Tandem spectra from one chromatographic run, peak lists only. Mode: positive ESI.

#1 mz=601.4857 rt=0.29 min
91.9277 (7)
197.0115 (6)
198.9911 (9)
213.0065 (22)
213.1614 (6)
214.9858 (44)
229.0014 (100)
230.9806 (9)
232.9965 (25)
247.0119 (36)
248.9911 (8)
267.0894 (7)
271.0981 (5)
283.0844 (6)
297.1003 (5)
341.7391 (5)
349.3124 (6)
442.8600 (6)

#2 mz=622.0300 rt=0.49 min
125.9915 (12)
153.8604 (4)
159.7964 (3)
232.7615 (3)
245.9367 (4)
269.9366 (5)
273.9192 (3)
373.9646 (4)
386.3685 (3)
393.9705 (5)
477.9895 (5)
482.2337 (3)
491.9454 (3)
538.8712 (3)
540.0059 (17)
558.0175 (6)
564.0375 (4)
622.0295 (100)

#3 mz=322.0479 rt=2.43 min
136.0617 (4)
278.0213 (23)
290.0211 (2)
308.0316 (100)
322.0477 (75)

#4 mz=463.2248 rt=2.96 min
205.0809 (18)
237.1071 (11)
249.1069 (100)

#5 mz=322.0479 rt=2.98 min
278.0213 (24)
290.0211 (2)
308.0316 (100)
322.0477 (90)

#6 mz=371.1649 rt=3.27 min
80.0927 (2)
80.9464 (2)
88.1175 (2)
97.9674 (2)
108.1468 (2)
151.1424 (2)
185.0545 (96)
186.8209 (2)
191.8694 (2)
217.0808 (4)
228.0497 (2)
247.0911 (100)
250.2781 (2)
261.1067 (35)
262.9784 (2)
309.1272 (11)
337.1369 (2)
358.7805 (2)

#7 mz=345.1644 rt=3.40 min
153.0883 (100)
165.0883 (83)
177.0882 (25)
181.0831 (37)
183.0988 (3)
193.0831 (13)
195.0988 (79)
207.0989 (9)
345.1643 (5)

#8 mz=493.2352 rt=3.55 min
161.0545 (25)
198.2089 (5)
205.0807 (6)
216.1190 (5)
237.1069 (7)
249.1068 (25)
261.1067 (100)
270.0243 (6)
293.1326 (82)
325.1589 (41)
337.1589 (85)
341.0509 (6)
386.8632 (6)
405.1308 (5)
431.1986 (38)
441.0504 (6)
467.1508 (5)
470.8858 (6)

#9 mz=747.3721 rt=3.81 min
91.9278 (7)
261.1071 (100)
276.1303 (6)
323.1439 (27)
337.1594 (23)
382.7369 (7)
426.7884 (6)
452.0721 (6)
467.3077 (6)
481.5433 (6)
515.4008 (6)
534.0776 (6)
568.5053 (6)
577.3885 (5)
662.5193 (6)
665.3629 (6)
718.2474 (6)
723.4130 (7)

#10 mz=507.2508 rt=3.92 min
193.0807 (6)
205.0808 (16)
249.1068 (24)
281.1325 (4)
293.1326 (16)
325.1591 (20)
337.1590 (100)

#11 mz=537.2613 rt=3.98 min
98.9613 (2)
123.1019 (2)
161.0546 (3)
173.0546 (15)
193.0894 (3)
205.0809 (11)
232.7747 (3)
237.1069 (3)
249.1069 (32)
261.1068 (22)
293.1327 (31)
325.1592 (39)
337.1591 (100)
417.4228 (2)
424.1286 (3)
449.8613 (2)
475.2247 (38)
515.2601 (3)

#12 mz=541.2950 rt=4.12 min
165.0884 (22)
177.0883 (73)
195.0989 (30)
207.0990 (100)
283.1508 (34)
301.1614 (3)
509.9467 (2)
534.8433 (2)

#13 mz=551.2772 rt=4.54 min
205.0815 (11)
217.0816 (2)
237.1076 (9)
249.1076 (50)
293.1335 (32)
325.1601 (34)
337.1601 (100)

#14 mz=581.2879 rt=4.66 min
166.1479 (3)
205.0810 (7)
249.1068 (96)
261.1067 (84)
281.1326 (52)
293.1327 (100)
312.3683 (3)
323.1428 (3)
325.1592 (18)
337.1589 (28)
369.1853 (10)
383.2370 (3)
387.0390 (4)
434.4361 (3)
519.2510 (25)
533.4033 (3)
561.9757 (3)
572.3505 (3)

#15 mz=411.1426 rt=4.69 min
59.0496 (6)
85.0730 (6)
109.9511 (6)
113.0370 (7)
146.0913 (7)
189.0742 (7)
194.0128 (6)
236.2616 (7)
249.0818 (7)
253.1182 (8)
280.0688 (100)
314.9419 (6)
324.0097 (7)
327.9373 (6)
362.4372 (6)
393.0824 (6)
397.4398 (7)
411.1429 (93)

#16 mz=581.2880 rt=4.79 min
205.0807 (14)
217.0809 (10)
237.1069 (8)
249.1068 (54)
261.1066 (7)
263.1223 (8)
279.1170 (4)
293.1326 (28)
323.1432 (16)
325.1591 (7)
337.1590 (22)
355.1701 (24)
367.1700 (100)
519.2508 (4)

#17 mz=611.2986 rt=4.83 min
173.0547 (15)
205.0808 (21)
217.0810 (9)
237.1069 (12)
249.1068 (69)
261.1067 (41)
279.1171 (19)
293.1326 (43)
325.1590 (17)
337.1591 (100)
355.1700 (5)
367.1701 (36)
369.1859 (21)
399.1963 (4)
487.2247 (18)
519.2511 (47)
549.2607 (11)
551.2775 (5)

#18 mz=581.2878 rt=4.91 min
205.0808 (26)
217.0809 (8)
237.1068 (6)
249.1069 (83)
261.1066 (30)
275.1854 (5)
279.1172 (30)
281.1326 (8)
293.1328 (46)
313.9960 (4)
325.1591 (60)
337.1591 (100)
358.6836 (5)
388.7616 (5)
443.8083 (4)
444.6831 (4)
519.2510 (8)
551.0355 (5)

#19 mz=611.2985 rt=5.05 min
204.8447 (3)
205.0813 (4)
217.0812 (17)
249.1071 (41)
261.1069 (32)
265.1021 (3)
279.1176 (14)
281.1332 (11)
293.1329 (55)
325.1595 (42)
337.1595 (100)
369.1865 (4)
445.2126 (3)
487.2251 (31)
493.8559 (3)
519.2516 (15)
539.5643 (3)
563.2781 (10)

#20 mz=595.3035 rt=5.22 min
249.1076 (42)
337.1601 (100)
369.1868 (33)

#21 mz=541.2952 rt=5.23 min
165.0889 (19)
177.0888 (75)
195.0994 (12)
207.0995 (100)
283.1517 (32)
301.1619 (3)
390.1305 (2)
425.4806 (2)

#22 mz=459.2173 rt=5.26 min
139.0923 (6)
174.9577 (6)
196.8370 (5)
200.1272 (6)
212.8950 (6)
222.7569 (6)
239.7768 (5)
240.7540 (6)
291.0472 (100)
295.8742 (6)
311.9726 (5)
315.2502 (6)
327.0389 (11)
327.7490 (6)
350.6606 (6)
397.1811 (71)
424.3203 (5)
443.5047 (6)

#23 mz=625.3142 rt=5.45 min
207.0993 (4)
217.0814 (30)
249.1074 (100)
261.1071 (10)
279.1177 (5)
283.1515 (4)
293.1331 (6)
337.1598 (63)
367.1709 (46)
369.1865 (23)
399.1971 (13)
531.2520 (7)
563.2785 (10)

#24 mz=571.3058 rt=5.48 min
163.0727 (32)
165.0885 (36)
177.0884 (54)
195.0990 (69)
207.0990 (100)
211.0941 (7)
239.1250 (15)
248.9028 (5)
253.1406 (19)
261.8214 (5)
283.1508 (29)
301.1614 (6)
312.2028 (5)
316.2029 (5)
412.2057 (5)
508.2348 (5)
533.9366 (5)
566.9789 (5)

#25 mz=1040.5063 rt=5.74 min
174.8110 (8)
483.2589 (23)
488.9057 (8)
552.2435 (24)
611.3158 (8)
631.3268 (7)
631.4067 (7)
644.1465 (8)
665.1708 (8)
801.4204 (8)
838.4090 (9)
911.9671 (8)
946.0887 (7)
951.0002 (8)
1004.6845 (8)
1008.3926 (8)
1020.6033 (7)
1040.5090 (100)

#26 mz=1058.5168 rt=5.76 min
222.9759 (5)
286.8410 (5)
452.1793 (5)
483.2589 (25)
542.9794 (5)
552.2443 (6)
611.3186 (6)
612.6216 (5)
645.3348 (7)
686.8846 (5)
753.4514 (5)
763.9918 (5)
838.4083 (20)
847.4343 (6)
847.5419 (6)
932.6783 (5)
1040.5089 (100)
1058.5178 (20)

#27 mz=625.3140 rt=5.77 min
217.0815 (28)
249.1074 (35)
261.1075 (34)
281.1331 (8)
293.1334 (58)
294.8813 (5)
324.3716 (4)
325.1600 (54)
337.1599 (100)
362.6769 (5)
404.3688 (5)
418.4329 (4)
426.7439 (4)
445.3855 (4)
527.4920 (5)
531.2534 (5)
557.7661 (4)
563.2791 (27)

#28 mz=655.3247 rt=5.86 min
217.0811 (13)
249.1071 (25)
261.1070 (35)
281.1331 (7)
293.1330 (43)
325.1596 (33)
337.1595 (100)
369.1862 (23)
531.2520 (4)
563.2778 (18)

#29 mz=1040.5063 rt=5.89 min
350.1446 (8)
424.1855 (3)
452.1804 (3)
469.2066 (7)
483.2586 (21)
495.2220 (3)
552.2437 (16)
611.3181 (12)
621.3031 (3)
645.3351 (7)
707.2836 (3)
748.3665 (11)
796.3987 (3)
838.4084 (25)
847.4336 (10)
896.4628 (2)
931.8973 (2)
1040.5089 (100)

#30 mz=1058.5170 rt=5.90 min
105.1409 (2)
198.8945 (2)
424.1854 (3)
452.1798 (2)
483.2584 (9)
552.2431 (16)
594.2905 (3)
611.3174 (10)
616.7408 (2)
732.2546 (2)
748.3642 (4)
783.4465 (2)
829.6927 (2)
838.4092 (10)
847.4344 (8)
855.4460 (2)
1040.5085 (100)
1058.5198 (15)

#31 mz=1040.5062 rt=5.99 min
306.1472 (18)
315.1525 (23)
390.1750 (14)
428.6991 (18)
429.2009 (12)
483.2593 (12)
521.2354 (11)
521.2454 (17)
521.7366 (12)
528.7405 (15)
529.7488 (50)
530.2503 (100)
530.7516 (16)
552.2450 (12)
611.3188 (17)
838.4095 (14)
847.4357 (11)
1040.5098 (85)

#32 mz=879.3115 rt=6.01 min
116.9863 (14)
134.9969 (12)
143.0021 (16)
161.0128 (13)
221.0131 (17)
223.0287 (21)
225.0807 (16)
239.0235 (25)
241.0755 (40)
243.0912 (40)
259.0860 (18)
261.1017 (14)
269.1067 (21)
285.1016 (17)
309.0286 (39)
327.0396 (27)
459.1344 (100)
477.1448 (27)

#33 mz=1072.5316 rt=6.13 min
469.2069 (8)
483.2588 (25)
546.2656 (7)
552.2443 (24)
567.7057 (3)
594.2913 (4)
611.3180 (20)
739.3768 (3)
748.3664 (17)
796.3989 (3)
838.4091 (26)
847.4336 (11)
1022.5005 (3)
1023.4822 (3)
1040.5094 (100)
1054.5227 (10)
1066.4688 (3)
1072.5354 (45)

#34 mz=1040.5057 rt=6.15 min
164.8125 (3)
350.3842 (3)
424.1855 (4)
430.9084 (3)
454.7133 (4)
455.0003 (3)
465.2477 (3)
483.2585 (18)
502.3036 (3)
552.2428 (6)
611.3176 (14)
629.1835 (3)
787.9244 (3)
838.4094 (13)
847.4348 (10)
860.8310 (3)
976.3164 (3)
1040.5084 (100)

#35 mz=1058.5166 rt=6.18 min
305.0185 (5)
341.3177 (5)
483.2581 (6)
512.4122 (5)
552.2437 (15)
607.8644 (5)
625.1952 (5)
713.8425 (5)
753.5098 (5)
760.9297 (5)
774.8892 (5)
797.3034 (5)
899.1360 (6)
904.4653 (5)
1001.7422 (5)
1023.3374 (5)
1040.5087 (100)
1058.5188 (19)

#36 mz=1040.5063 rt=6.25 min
350.1451 (4)
391.4448 (3)
424.1852 (10)
438.0386 (3)
469.2073 (3)
483.2591 (21)
546.2665 (4)
552.2440 (17)
611.3177 (14)
626.8863 (3)
645.3352 (4)
702.2458 (3)
748.3660 (4)
820.4019 (3)
838.4100 (16)
847.4355 (9)
1023.4836 (3)
1040.5092 (100)

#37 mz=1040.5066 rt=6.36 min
424.1849 (4)
464.8236 (2)
469.2067 (7)
483.2584 (17)
546.2659 (2)
548.9988 (2)
552.2438 (13)
601.8104 (2)
611.3177 (9)
621.3014 (4)
722.3490 (3)
738.6178 (3)
748.3647 (3)
780.7130 (2)
838.4088 (9)
862.7642 (2)
1022.4970 (2)
1040.5081 (100)

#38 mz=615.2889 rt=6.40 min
163.0729 (100)
165.0886 (8)
177.0885 (69)
195.0991 (24)
207.0992 (73)
209.1148 (5)
225.1098 (42)
237.1096 (4)
239.1253 (26)
253.1408 (7)
273.1672 (4)
283.1511 (23)
327.1844 (6)
365.1106 (3)
383.1217 (5)
615.2900 (20)

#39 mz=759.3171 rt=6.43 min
111.0054 (8)
169.0262 (9)
205.0810 (8)
217.0810 (7)
249.1073 (33)
249.1474 (6)
251.1900 (7)
279.1204 (20)
293.1332 (7)
393.6986 (6)
425.1577 (36)
443.1684 (100)
517.0975 (6)
523.6405 (7)
637.2606 (25)
645.8790 (7)
669.2874 (12)
727.4019 (6)

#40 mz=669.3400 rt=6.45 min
163.0729 (15)
177.0887 (5)
207.0992 (5)
245.1146 (6)
249.1072 (15)
261.1073 (14)
293.1332 (90)
323.1441 (6)
325.1596 (7)
337.1596 (100)
367.1709 (30)
369.1868 (28)
399.1973 (6)
443.1679 (5)
485.7173 (5)
581.7941 (4)
607.3043 (5)
625.6362 (4)

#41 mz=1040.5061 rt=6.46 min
91.9269 (4)
321.7057 (3)
342.1315 (3)
350.1444 (8)
424.1845 (5)
483.2581 (13)
546.2661 (3)
552.2430 (16)
580.2380 (3)
611.3178 (12)
645.3333 (3)
677.7010 (3)
748.3645 (8)
753.8578 (3)
772.1273 (3)
838.4086 (11)
920.7054 (3)
1040.5085 (100)

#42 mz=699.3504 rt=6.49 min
151.0731 (4)
217.0815 (3)
249.1073 (4)
261.1073 (29)
293.1334 (51)
325.1599 (33)
337.1599 (100)
369.1867 (3)
575.2785 (11)
607.3055 (18)

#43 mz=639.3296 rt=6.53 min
217.0814 (3)
261.1073 (4)
293.1334 (54)
325.1599 (48)
337.1599 (100)

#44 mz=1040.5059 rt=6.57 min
91.9268 (15)
121.8417 (9)
468.8634 (9)
483.2580 (10)
525.6033 (9)
552.2430 (9)
611.3173 (16)
637.7036 (10)
666.0845 (9)
696.2239 (9)
767.8104 (9)
797.6638 (10)
828.3533 (9)
838.4070 (9)
890.8235 (9)
897.6158 (9)
911.8145 (10)
1040.5083 (100)

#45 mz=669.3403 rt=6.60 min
261.1071 (18)
293.1330 (34)
325.1595 (48)
337.1595 (100)

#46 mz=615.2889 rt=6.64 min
123.8709 (5)
163.0730 (8)
177.0887 (32)
193.8792 (5)
207.0992 (36)
253.1409 (9)
255.1570 (6)
273.1674 (21)
341.1843 (6)
362.9345 (5)
385.0826 (5)
418.4526 (6)
482.4804 (5)
519.7661 (6)
532.1912 (6)
572.1458 (5)
601.7694 (6)
615.2902 (100)

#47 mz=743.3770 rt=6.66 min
112.9470 (4)
177.0887 (17)
207.0993 (17)
221.0538 (4)
261.1073 (38)
293.1334 (7)
303.3042 (4)
337.1598 (100)
369.2899 (4)
381.1868 (23)
462.4214 (5)
517.2415 (4)
532.9203 (5)
606.2194 (4)
621.4367 (5)
669.9514 (4)
681.3416 (76)
726.7115 (5)

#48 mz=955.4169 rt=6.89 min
117.1147 (6)
260.9473 (7)
301.3503 (6)
304.1056 (7)
396.1650 (100)
425.1507 (6)
438.1755 (85)
471.2898 (6)
537.4945 (7)
645.2665 (6)
666.3508 (7)
731.5352 (7)
799.3650 (11)
812.4174 (6)
816.0311 (7)
873.9930 (6)
937.4072 (8)
955.4188 (57)

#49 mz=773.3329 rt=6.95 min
163.0730 (7)
165.0886 (5)
261.1072 (26)
275.0526 (9)
279.1205 (8)
293.1333 (90)
429.2230 (3)
443.1684 (100)
455.1686 (3)
681.2872 (12)

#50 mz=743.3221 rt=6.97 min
141.0375 (6)
165.0888 (6)
224.0890 (6)
258.7486 (7)
261.1074 (23)
275.0525 (8)
279.1206 (7)
293.1333 (92)
337.1600 (8)
352.8698 (6)
428.2601 (7)
437.8528 (7)
443.1685 (100)
587.6786 (6)
601.1022 (6)
717.5606 (7)
727.1288 (7)
727.1799 (6)

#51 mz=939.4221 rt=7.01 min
140.0800 (5)
174.1883 (6)
190.8542 (5)
396.1645 (61)
397.1488 (5)
403.2596 (5)
407.6617 (6)
420.1649 (7)
438.1751 (100)
591.0944 (5)
591.3527 (5)
608.1602 (6)
662.4706 (5)
740.8114 (5)
783.3702 (22)
865.7391 (7)
921.4163 (19)
939.4236 (48)

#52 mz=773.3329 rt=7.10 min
169.0262 (10)
195.0992 (4)
205.0812 (11)
249.1072 (29)
257.0420 (24)
261.1070 (47)
275.0525 (12)
279.1204 (18)
293.1330 (60)
323.1438 (4)
337.1591 (4)
425.1574 (32)
443.1681 (100)
527.8591 (3)
649.2603 (5)
681.2868 (11)
706.3915 (3)
713.3110 (3)

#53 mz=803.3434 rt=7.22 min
117.9565 (10)
252.0885 (9)
291.1175 (38)
311.2628 (9)
323.1440 (100)
380.0206 (8)
386.1704 (8)
437.2302 (9)
443.1680 (41)
451.7522 (8)
472.9457 (8)
554.2033 (8)
557.0466 (8)
625.2911 (9)
671.9019 (8)
707.4710 (8)
739.1926 (10)
752.4570 (10)

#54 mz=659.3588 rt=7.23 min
163.0728 (17)
177.0884 (96)
207.0991 (100)
237.1095 (3)
239.1252 (7)
253.1407 (9)
269.1355 (4)
283.1510 (20)

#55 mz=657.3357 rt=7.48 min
134.1411 (5)
177.0882 (22)
205.1760 (6)
207.0987 (22)
237.1095 (5)
253.1409 (5)
255.1566 (8)
283.1508 (5)
319.0021 (5)
322.1072 (5)
353.1766 (5)
373.7084 (5)
439.2197 (7)
465.1991 (23)
483.2100 (9)
495.6512 (5)
574.8330 (5)
657.3354 (100)

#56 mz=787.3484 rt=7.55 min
91.9277 (3)
128.8831 (2)
163.0729 (16)
177.0886 (11)
207.0992 (8)
239.1253 (12)
275.0526 (4)
279.1199 (3)
293.1330 (9)
303.0346 (2)
337.1595 (100)
436.1797 (2)
443.1681 (92)
455.1687 (3)
659.6810 (2)
670.9955 (2)

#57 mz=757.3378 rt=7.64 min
159.0161 (2)
177.0885 (13)
207.0991 (16)
227.2529 (2)
261.1073 (3)
321.1283 (2)
337.1595 (100)
340.8020 (2)
432.2277 (2)
439.5346 (2)
443.1682 (19)
455.1685 (3)
600.4931 (2)
606.4758 (2)
643.7992 (2)
725.3140 (2)
735.0388 (2)
751.4804 (2)

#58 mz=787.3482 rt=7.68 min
163.0724 (44)
177.0881 (22)
207.0986 (30)
239.1246 (21)
261.1064 (15)
293.1326 (13)
337.1586 (100)
443.1672 (14)
455.1669 (22)
473.2483 (5)
476.9577 (4)
553.5532 (4)
569.4720 (4)
574.6378 (4)
643.6672 (4)
715.6491 (4)
725.3099 (7)
775.6206 (4)

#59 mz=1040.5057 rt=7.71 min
102.1236 (3)
132.1600 (3)
296.8440 (4)
350.1434 (4)
413.2772 (4)
424.1837 (5)
469.2048 (5)
483.2570 (12)
499.4387 (4)
532.8918 (4)
552.2410 (13)
580.2898 (4)
611.3160 (4)
659.5755 (4)
701.8640 (4)
748.3643 (5)
838.4055 (19)
1040.5052 (100)

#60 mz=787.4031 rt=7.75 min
177.0882 (24)
184.8673 (4)
198.9575 (4)
207.0989 (25)
261.1069 (6)
337.1592 (100)
367.1702 (15)
369.3269 (5)
381.1855 (6)
396.2531 (4)
421.0402 (5)
439.7807 (4)
443.1674 (17)
485.5346 (4)
566.8596 (5)
575.3583 (4)
667.8304 (5)
717.6461 (5)

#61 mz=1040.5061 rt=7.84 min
91.9270 (9)
234.8705 (6)
350.1440 (7)
424.1854 (7)
483.2581 (15)
502.5342 (5)
542.6450 (5)
552.2433 (30)
611.3168 (24)
639.3864 (5)
737.4785 (5)
748.3645 (15)
781.2565 (5)
813.5641 (6)
837.2124 (5)
838.4067 (18)
1030.4750 (5)
1040.5078 (100)

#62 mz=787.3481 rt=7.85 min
111.0053 (4)
169.0262 (8)
249.1072 (17)
257.0421 (4)
261.1070 (8)
275.0526 (7)
279.1201 (8)
281.1331 (5)
291.1200 (5)
293.1329 (22)
325.1598 (2)
337.1595 (100)
355.1706 (4)
367.1703 (5)
425.1574 (11)
443.1680 (43)
487.1943 (6)

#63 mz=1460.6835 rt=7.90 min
350.1438 (3)
469.2054 (3)
483.2578 (8)
552.2429 (10)
611.3168 (7)
739.3754 (3)
748.3649 (7)
838.4070 (15)
847.4331 (5)
1023.4778 (3)
1040.5066 (100)
1460.6846 (17)

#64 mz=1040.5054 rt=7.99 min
91.9267 (8)
267.1057 (4)
295.1169 (4)
396.7021 (4)
469.2047 (6)
483.2575 (17)
552.2427 (6)
590.2450 (4)
611.3157 (8)
647.1318 (4)
651.5988 (4)
669.1675 (4)
748.3639 (5)
752.3334 (5)
814.5958 (4)
838.4067 (19)
1033.3635 (4)
1040.5054 (100)

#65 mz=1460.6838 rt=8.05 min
483.2584 (7)
496.3745 (6)
529.6646 (6)
592.2733 (6)
621.6235 (6)
642.8744 (6)
847.4342 (15)
951.1506 (6)
960.0212 (8)
978.7458 (6)
1040.5076 (100)
1140.6344 (6)
1205.6969 (6)
1262.3188 (6)
1308.5262 (6)
1360.0391 (7)
1445.8607 (6)
1460.6804 (18)

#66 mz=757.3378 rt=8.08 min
91.9270 (12)
121.9962 (10)
169.0261 (12)
249.1073 (33)
257.0417 (10)
279.1196 (31)
293.1329 (81)
329.3410 (9)
337.1592 (100)
413.9082 (10)
425.1576 (13)
443.1677 (19)
573.6622 (10)
603.3295 (11)
636.7320 (9)
684.1851 (10)
704.4844 (9)
728.2839 (9)

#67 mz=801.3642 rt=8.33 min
177.0880 (100)
207.0986 (99)
261.1064 (12)
283.1503 (25)
293.1323 (10)
307.1474 (2)
337.1585 (55)
369.1851 (3)
383.2013 (2)
455.1668 (20)

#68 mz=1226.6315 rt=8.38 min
110.0372 (5)
483.2578 (10)
552.2432 (8)
557.6667 (6)
603.0075 (6)
611.3170 (6)
739.3743 (6)
748.3640 (10)
823.3071 (5)
838.4076 (21)
855.3503 (5)
890.2452 (6)
1009.4825 (5)
1040.5059 (100)
1097.5397 (5)
1121.5881 (5)
1138.2321 (6)
1226.6304 (59)

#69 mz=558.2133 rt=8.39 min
59.9906 (5)
72.0446 (3)
88.0216 (41)
100.0756 (6)
116.0528 (100)
134.0633 (3)
156.0452 (5)
169.0259 (3)
170.0338 (14)
191.1041 (4)
302.0813 (27)
390.0982 (100)
558.2131 (21)

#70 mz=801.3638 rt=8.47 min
156.8795 (6)
177.0882 (95)
197.9065 (6)
202.0659 (6)
207.0987 (100)
209.1181 (6)
261.1064 (8)
283.1504 (31)
293.1320 (6)
331.0140 (6)
337.1586 (83)
433.1363 (7)
637.4453 (6)
708.2363 (6)
708.4242 (6)
739.1801 (6)
750.8983 (6)
784.5749 (6)

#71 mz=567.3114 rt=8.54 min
82.9471 (4)
177.0882 (21)
207.0988 (16)
238.7509 (4)
253.1405 (5)
256.2452 (4)
301.7599 (4)
337.1591 (14)
342.3517 (4)
381.1856 (21)
381.8121 (4)
419.4913 (5)
443.2758 (5)
488.8816 (4)
524.7029 (5)
527.4686 (4)
533.7934 (4)
567.3110 (100)

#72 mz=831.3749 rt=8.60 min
119.9765 (6)
136.0983 (5)
177.0881 (100)
207.0986 (71)
261.1059 (6)
283.1502 (20)
286.9135 (6)
293.1324 (8)
367.1695 (42)
458.4900 (5)
519.0333 (6)
539.6121 (6)
580.3466 (6)
607.8399 (6)
738.9182 (6)
746.1949 (6)
752.8746 (5)
768.9142 (6)

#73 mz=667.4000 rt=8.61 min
166.2063 (2)
174.1295 (2)
175.0996 (2)
177.0880 (53)
207.0986 (100)
253.1398 (5)
283.1503 (34)
301.1605 (3)
337.1583 (14)
387.6821 (2)
412.9161 (2)
489.2743 (2)
524.5773 (2)
535.4150 (2)
625.2224 (2)
635.0682 (2)
635.3735 (7)
652.0935 (2)

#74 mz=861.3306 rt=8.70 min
111.0049 (10)
149.0570 (3)
175.1089 (11)
177.0882 (4)
190.0960 (13)
191.1038 (100)
193.8740 (3)
207.0986 (21)
209.1147 (4)
235.0571 (4)
272.3038 (2)
275.0522 (3)
278.1113 (3)
285.1450 (9)
352.0135 (3)
399.3137 (3)
602.3894 (2)
605.9937 (2)

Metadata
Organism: Methylobacter tundripaludum
Instrument: Q-Exactive
Preparation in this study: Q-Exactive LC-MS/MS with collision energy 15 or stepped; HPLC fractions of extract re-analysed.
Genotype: wild type
Dataset: Methylobacter Natural Product Discovery
